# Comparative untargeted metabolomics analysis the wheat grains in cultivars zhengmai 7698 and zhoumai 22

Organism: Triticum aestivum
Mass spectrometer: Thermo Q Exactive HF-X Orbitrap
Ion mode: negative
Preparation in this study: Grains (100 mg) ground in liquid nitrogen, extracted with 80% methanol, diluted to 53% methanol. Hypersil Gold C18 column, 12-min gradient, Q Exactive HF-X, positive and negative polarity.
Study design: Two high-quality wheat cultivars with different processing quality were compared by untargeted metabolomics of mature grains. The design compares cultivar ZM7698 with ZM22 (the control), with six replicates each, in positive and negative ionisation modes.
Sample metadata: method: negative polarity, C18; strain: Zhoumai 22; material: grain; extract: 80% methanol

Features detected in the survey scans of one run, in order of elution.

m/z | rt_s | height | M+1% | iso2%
128.9585 | 282 | 2.3e6 | - | -
153.0186 | 282 | 1.7e6 | 9 | -
263.0174 | 282 | 1.4e6 | - | -
345.0497 | 284 | 2.9e6 | 14 | -
144.0445 | 284 | 8.6e6 | - | -
350.0881 | 284 | 4.4e6 | 18 | -
309.1199 | 285 | 5.6e6 | - | -
204.0872 | 285 | 5.5e6 | 10 | -
855.2385 | 285 | 1.5e6 | 41 | -
333.0807 | 285 | 1.3e6 | - | -
283.0683 | 285 | 5.5e6 | 12 | -
459.1721 | 285 | 4.6e6 | 24 | -
833.2578 | 285 | 2.7e6 | 44 | 11
301.0928 | 285 | 2.3e6 | 14 | -
830.2944 | 285 | 1.4e6 | - | -
739.1923 | 286 | 9.1e6 | 30 | 8
761.1737 | 286 | 9.0e6 | 34 | 7
647.1804 | 286 | 8.8e6 | 29 | 7
265.0929 | 286 | 7.4e6 | 12 | -
709.1522 | 286 | 5.3e6 | 24 | 10
683.1573 | 286 | 4.7e6 | 27 | 35
1273.3847 | 286 | 3.8e6 | 63 | 24
715.2294 | 286 | 2.6e6 | 30 | -
755.1581 | 286 | 2.4e6 | 35 | 11
679.1178 | 286 | 2.2e6 | 33 | 16
723.1688 | 286 | 2.1e6 | - | -
891.2989 | 286 | 2.1e6 | 44 | -
688.1945 | 286 | 1.9e6 | 37 | -
777.1398 | 286 | 1.8e6 | 35 | -
624.9247 | 286 | 1.8e6 | - | -
151.0251 | 286 | 1.6e6 | - | -
724.1169 | 286 | 1.5e6 | 57 | -
829.1618 | 286 | 1.4e6 | 41 | -
331.0671 | 286 | 9.6e6 | 15 | -
267.0734 | 286 | 5.2e6 | 11 | -
404.0656 | 286 | 2.0e6 | 23 | -
625.4753 | 286 | 1.8e6 | - | -
715.1673 | 287 | 1.9e6 | 30 | -
387.1298 | 287 | 1.9e6 | 16 | -
383.1194 | 287 | 1.3e6 | - | -
